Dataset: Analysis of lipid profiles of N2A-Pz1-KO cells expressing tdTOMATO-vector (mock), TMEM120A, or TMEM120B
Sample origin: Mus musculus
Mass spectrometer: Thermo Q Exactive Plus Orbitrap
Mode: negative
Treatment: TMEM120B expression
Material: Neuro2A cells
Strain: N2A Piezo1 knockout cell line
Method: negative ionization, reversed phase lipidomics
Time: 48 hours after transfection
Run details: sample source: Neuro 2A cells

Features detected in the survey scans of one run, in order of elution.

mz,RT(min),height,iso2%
732.4052,10.73,1.6e5,-
596.3930,10.73,1.4e5,-
494.3507,10.73,6.5e4,-
571.3727,10.73,6.0e4,-
491.3141,10.74,8.1e4,-
679.4398,10.74,6.2e4,-
253.3441,10.74,5.6e4,-
207.9945,10.74,5.0e4,-
482.7560,10.74,4.8e4,-
554.3827,10.76,1.2e5,-
625.3917,10.76,8.7e4,-
449.2491,10.76,6.6e4,-
634.4088,10.77,2.4e5,-
609.5102,10.77,1.3e5,-
678.4364,10.77,1.2e5,-
429.2450,10.77,7.2e4,-
844.6087,10.77,6.7e4,-
350.2086,10.77,6.5e4,-
300.2624,10.77,6.3e4,-
387.2337,10.77,5.2e4,-
307.2277,10.78,3.9e5,-
391.2619,10.78,2.4e5,-
314.2383,10.78,2.1e5,-
357.2490,10.78,1.3e5,-
401.2907,10.78,8.7e4,-
529.4234,10.78,7.3e4,-
494.3609,10.78,7.3e4,-
477.3219,10.78,6.6e4,-
507.4415,10.79,1.2e5,-
581.2293,10.79,1.0e5,-
762.6044,10.79,8.1e4,-
467.3005,10.79,6.4e4,-
428.2487,10.79,6.3e4,-
296.0083,10.79,5.9e4,-
363.2206,10.79,5.4e4,-
500.2297,10.79,5.3e4,-
663.2322,10.79,4.8e4,-
435.3326,10.79,1.1e5,-
752.4745,10.79,7.5e4,-
473.2823,10.79,5.5e4,-
644.5551,10.79,4.9e4,-
349.2050,10.80,3.3e5,-
338.1947,10.80,1.1e5,-
253.0891,10.80,9.7e4,-
311.1755,10.80,7.4e4,-
479.2389,10.80,5.5e4,-
299.2590,10.81,2.7e5,-
425.3038,10.81,2.1e5,-
417.3127,10.81,1.4e5,-
235.0224,10.81,1.3e5,-
393.2120,10.81,9.2e4,-
389.3271,10.81,8.1e4,-
252.9979,10.81,7.8e4,-
452.3226,10.81,5.8e4,-
299.2226,10.81,5.1e4,-
417.2233,10.82,3.9e5,-
393.2590,10.82,9.6e4,-
237.0410,10.82,6.5e4,-
253.3470,10.82,6.1e4,-
429.3380,10.82,5.9e4,-
233.0452,10.82,5.7e4,-
462.2569,10.82,4.8e4,-
227.0540,10.83,3.3e5,-
220.0268,10.83,2.7e5,-
499.2262,10.83,1.7e5,-
317.2303,10.83,1.6e5,-
643.5517,10.83,1.0e5,-
549.3360,10.83,7.0e4,-
399.3227,10.83,6.6e4,-
392.2652,10.83,6.4e4,-
397.2359,10.84,9.4e4,-
427.3540,10.84,7.8e4,-
427.3007,10.84,5.5e4,-
696.3481,10.84,5.5e4,-
615.3475,10.85,5.9e4,-
622.4091,10.85,5.8e4,-
571.3286,10.85,5.4e4,-
439.3427,10.86,5.3e4,-
511.3636,10.86,5.5e4,-
740.5089,10.87,3.3e5,-
548.3328,10.87,2.4e5,-
614.3441,10.87,1.6e5,-
630.3364,10.87,8.9e4,-
594.4138,10.87,8.2e4,-
305.0486,10.88,1.3e5,-
741.5124,10.90,1.3e5,-
356.2918,10.90,6.7e4,-
455.0133,10.92,5.3e4,-
252.0016,10.93,6.7e4,-
323.2202,10.94,2.9e5,-
487.2262,10.94,5.9e4,-
346.2453,10.95,1.0e5,-
337.2051,10.95,7.3e4,-
347.2416,10.96,2.0e5,-
465.3226,10.96,1.1e5,-
492.2422,10.96,6.4e4,-
302.2385,10.96,4.8e4,-
782.5211,10.98,3.7e5,12
324.2237,10.98,6.3e4,-
658.4085,10.98,5.5e4,-
